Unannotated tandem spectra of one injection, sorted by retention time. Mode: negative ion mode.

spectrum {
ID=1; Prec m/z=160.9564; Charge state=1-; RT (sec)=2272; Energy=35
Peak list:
mz=124.983 int=100
}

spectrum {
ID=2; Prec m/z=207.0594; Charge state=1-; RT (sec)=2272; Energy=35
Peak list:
mz=72.068 int=2
mz=74.090 int=31
mz=163.001 int=3
mz=173.074 int=100
mz=189.190 int=10
}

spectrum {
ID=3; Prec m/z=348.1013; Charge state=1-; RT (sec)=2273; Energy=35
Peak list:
mz=207.051 int=100
mz=304.043 int=79
}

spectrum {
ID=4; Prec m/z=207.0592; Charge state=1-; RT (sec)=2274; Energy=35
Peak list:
mz=73.990 int=38
mz=173.074 int=100
mz=189.128 int=11
}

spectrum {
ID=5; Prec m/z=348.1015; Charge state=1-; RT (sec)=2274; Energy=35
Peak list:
mz=207.058 int=100
mz=304.028 int=83
}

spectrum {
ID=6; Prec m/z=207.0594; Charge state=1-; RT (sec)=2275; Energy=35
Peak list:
mz=73.993 int=37
mz=134.144 int=3
mz=173.112 int=100
mz=189.096 int=8
}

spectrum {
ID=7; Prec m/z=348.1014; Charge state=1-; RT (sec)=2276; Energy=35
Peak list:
mz=207.051 int=100
mz=304.051 int=82
}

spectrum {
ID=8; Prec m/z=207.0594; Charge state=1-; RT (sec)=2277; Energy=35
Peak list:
mz=72.057 int=3
mz=73.973 int=35
mz=134.031 int=3
mz=173.040 int=100
mz=189.095 int=13
}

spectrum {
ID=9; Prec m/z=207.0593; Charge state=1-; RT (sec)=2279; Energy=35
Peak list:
mz=74.049 int=34
mz=134.132 int=3
mz=173.054 int=100
mz=189.071 int=9
}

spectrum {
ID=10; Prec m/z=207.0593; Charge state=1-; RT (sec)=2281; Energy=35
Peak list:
mz=74.005 int=32
mz=173.046 int=100
mz=189.113 int=11
}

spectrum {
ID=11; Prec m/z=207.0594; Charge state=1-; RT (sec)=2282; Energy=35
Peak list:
mz=73.991 int=36
mz=133.970 int=3
mz=173.088 int=100
mz=189.086 int=8
}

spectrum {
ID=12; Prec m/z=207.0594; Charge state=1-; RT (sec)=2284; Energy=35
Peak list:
mz=74.063 int=39
mz=173.101 int=100
mz=189.098 int=12
}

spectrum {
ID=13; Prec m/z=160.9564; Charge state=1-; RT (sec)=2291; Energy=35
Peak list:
mz=125.045 int=100
}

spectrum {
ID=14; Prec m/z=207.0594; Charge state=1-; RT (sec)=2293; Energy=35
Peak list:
mz=71.920 int=2
mz=74.045 int=34
mz=134.083 int=2
mz=173.048 int=100
mz=180.100 int=3
mz=189.037 int=7
}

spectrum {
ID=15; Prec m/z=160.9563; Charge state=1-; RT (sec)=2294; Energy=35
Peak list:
mz=125.055 int=100
}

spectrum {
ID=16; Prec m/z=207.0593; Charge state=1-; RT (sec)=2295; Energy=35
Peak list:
mz=72.040 int=2
mz=74.071 int=36
mz=83.869 int=3
mz=134.131 int=3
mz=173.034 int=100
mz=189.086 int=10
}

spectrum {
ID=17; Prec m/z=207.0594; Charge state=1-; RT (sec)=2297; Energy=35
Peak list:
mz=74.068 int=38
mz=163.988 int=2
mz=173.150 int=100
mz=189.126 int=7
}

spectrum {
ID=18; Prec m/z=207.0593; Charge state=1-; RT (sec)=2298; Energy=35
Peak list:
mz=74.041 int=37
mz=134.073 int=3
mz=163.199 int=2
mz=173.075 int=100
mz=189.158 int=11
}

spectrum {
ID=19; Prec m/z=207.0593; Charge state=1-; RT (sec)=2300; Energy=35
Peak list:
mz=74.008 int=39
mz=133.937 int=3
mz=173.154 int=100
mz=189.050 int=9
}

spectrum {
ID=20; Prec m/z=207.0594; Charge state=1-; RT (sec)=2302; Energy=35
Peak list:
mz=74.055 int=42
mz=83.982 int=5
mz=163.013 int=2
mz=164.030 int=2
mz=173.117 int=100
mz=189.121 int=8
}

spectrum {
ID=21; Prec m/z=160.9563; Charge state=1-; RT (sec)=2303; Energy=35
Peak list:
mz=125.079 int=100
mz=160.957 int=12
}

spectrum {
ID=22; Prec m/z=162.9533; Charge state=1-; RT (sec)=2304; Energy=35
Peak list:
mz=101.019 int=5
mz=110.129 int=4
mz=118.954 int=12
mz=124.983 int=100
mz=127.024 int=97
}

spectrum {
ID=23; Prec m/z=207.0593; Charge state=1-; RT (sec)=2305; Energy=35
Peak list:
mz=74.077 int=34
mz=163.044 int=3
mz=173.124 int=100
mz=189.094 int=12
}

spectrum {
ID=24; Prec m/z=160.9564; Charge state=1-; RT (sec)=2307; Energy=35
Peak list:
mz=125.031 int=100
}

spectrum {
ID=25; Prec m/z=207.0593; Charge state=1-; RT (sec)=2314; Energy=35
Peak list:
mz=74.078 int=35
mz=84.100 int=2
mz=134.095 int=4
mz=173.087 int=100
mz=189.018 int=13
}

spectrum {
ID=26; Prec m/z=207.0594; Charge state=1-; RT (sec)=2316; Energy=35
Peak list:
mz=73.989 int=38
mz=173.037 int=100
mz=179.961 int=2
mz=189.102 int=10
}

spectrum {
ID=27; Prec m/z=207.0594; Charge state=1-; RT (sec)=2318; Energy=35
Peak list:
mz=73.984 int=34
mz=84.095 int=3
mz=163.106 int=3
mz=164.211 int=2
mz=173.158 int=100
mz=189.128 int=9
}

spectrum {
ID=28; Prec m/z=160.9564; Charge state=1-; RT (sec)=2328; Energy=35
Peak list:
mz=125.008 int=100
}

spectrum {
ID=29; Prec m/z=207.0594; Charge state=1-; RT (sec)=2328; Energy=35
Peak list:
mz=73.985 int=39
mz=173.124 int=100
mz=189.103 int=10
}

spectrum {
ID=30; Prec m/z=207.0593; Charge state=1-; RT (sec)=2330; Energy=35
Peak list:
mz=74.092 int=35
mz=134.069 int=3
mz=173.151 int=100
mz=189.183 int=11
}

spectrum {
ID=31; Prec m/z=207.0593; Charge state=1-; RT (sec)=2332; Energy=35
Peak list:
mz=72.036 int=2
mz=134.068 int=5
mz=173.078 int=100
mz=189.163 int=10
}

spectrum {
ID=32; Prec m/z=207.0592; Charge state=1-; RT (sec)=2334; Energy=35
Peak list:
mz=74.070 int=40
mz=134.104 int=4
mz=173.152 int=100
mz=189.129 int=8
}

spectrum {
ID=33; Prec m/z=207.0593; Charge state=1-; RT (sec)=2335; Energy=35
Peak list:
mz=74.022 int=33
mz=173.122 int=100
mz=189.159 int=10
}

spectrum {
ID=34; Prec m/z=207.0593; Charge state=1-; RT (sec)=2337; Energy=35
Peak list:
mz=74.061 int=42
mz=134.111 int=3
mz=163.106 int=3
mz=173.040 int=100
mz=179.974 int=2
mz=189.099 int=8
}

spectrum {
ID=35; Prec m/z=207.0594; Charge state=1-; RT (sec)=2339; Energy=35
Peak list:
mz=74.075 int=40
mz=134.117 int=2
mz=164.039 int=3
mz=173.106 int=100
mz=189.046 int=9
}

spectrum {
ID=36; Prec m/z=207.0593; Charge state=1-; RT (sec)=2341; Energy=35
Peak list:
mz=71.997 int=3
mz=74.060 int=49
mz=133.988 int=4
mz=173.085 int=100
mz=189.069 int=8
}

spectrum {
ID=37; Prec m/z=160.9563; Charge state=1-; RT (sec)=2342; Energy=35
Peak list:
mz=125.032 int=100
}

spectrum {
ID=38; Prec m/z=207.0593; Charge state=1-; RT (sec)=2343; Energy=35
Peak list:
mz=74.084 int=32
mz=163.168 int=2
mz=173.137 int=100
mz=189.130 int=10
}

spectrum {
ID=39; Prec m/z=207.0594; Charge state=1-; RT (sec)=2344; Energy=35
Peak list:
mz=73.983 int=38
mz=172.998 int=100
mz=189.122 int=8
}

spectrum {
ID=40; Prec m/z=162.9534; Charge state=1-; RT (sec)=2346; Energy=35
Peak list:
mz=119.073 int=2
mz=125.080 int=96
mz=127.051 int=100
mz=134.153 int=9
mz=143.037 int=3
mz=145.090 int=3
}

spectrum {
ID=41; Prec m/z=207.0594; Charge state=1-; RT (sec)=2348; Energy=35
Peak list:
mz=72.053 int=2
mz=74.044 int=39
mz=173.074 int=100
mz=188.988 int=10
}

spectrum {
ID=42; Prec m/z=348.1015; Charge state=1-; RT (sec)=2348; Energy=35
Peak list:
mz=207.036 int=100
mz=304.056 int=78
}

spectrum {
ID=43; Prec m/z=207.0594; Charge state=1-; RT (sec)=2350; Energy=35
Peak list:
mz=74.076 int=46
mz=84.078 int=3
mz=173.109 int=100
mz=189.059 int=8
}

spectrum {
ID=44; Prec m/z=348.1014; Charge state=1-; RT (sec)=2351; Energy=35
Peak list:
mz=207.075 int=100
mz=304.048 int=84
}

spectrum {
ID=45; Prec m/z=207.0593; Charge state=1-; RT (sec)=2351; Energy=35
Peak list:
mz=73.977 int=33
mz=83.871 int=2
mz=173.088 int=100
mz=189.115 int=11
}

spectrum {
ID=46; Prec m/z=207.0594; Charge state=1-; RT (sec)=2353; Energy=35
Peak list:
mz=72.049 int=3
mz=74.082 int=37
mz=134.129 int=2
mz=163.159 int=2
mz=173.060 int=100
mz=189.022 int=13
}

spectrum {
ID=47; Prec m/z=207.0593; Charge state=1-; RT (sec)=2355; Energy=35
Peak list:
mz=74.033 int=36
mz=134.156 int=3
mz=173.082 int=100
mz=189.085 int=10
}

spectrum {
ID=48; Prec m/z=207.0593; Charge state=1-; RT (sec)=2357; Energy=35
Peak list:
mz=74.059 int=36
mz=83.999 int=2
mz=134.125 int=3
mz=163.076 int=2
mz=164.145 int=3
mz=173.041 int=100
mz=189.089 int=7
}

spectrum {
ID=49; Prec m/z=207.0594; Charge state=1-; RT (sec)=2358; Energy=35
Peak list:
mz=74.097 int=41
mz=134.105 int=4
mz=162.970 int=3
mz=173.142 int=100
mz=189.117 int=8
}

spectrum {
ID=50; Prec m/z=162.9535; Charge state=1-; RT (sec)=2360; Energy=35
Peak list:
mz=66.059 int=2
mz=118.987 int=12
mz=125.068 int=100
mz=127.085 int=61
}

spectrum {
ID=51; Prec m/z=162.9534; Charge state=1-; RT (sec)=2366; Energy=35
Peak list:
mz=124.981 int=74
mz=127.054 int=100
}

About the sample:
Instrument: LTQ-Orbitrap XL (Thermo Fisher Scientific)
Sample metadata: a blank or control run
Dataset: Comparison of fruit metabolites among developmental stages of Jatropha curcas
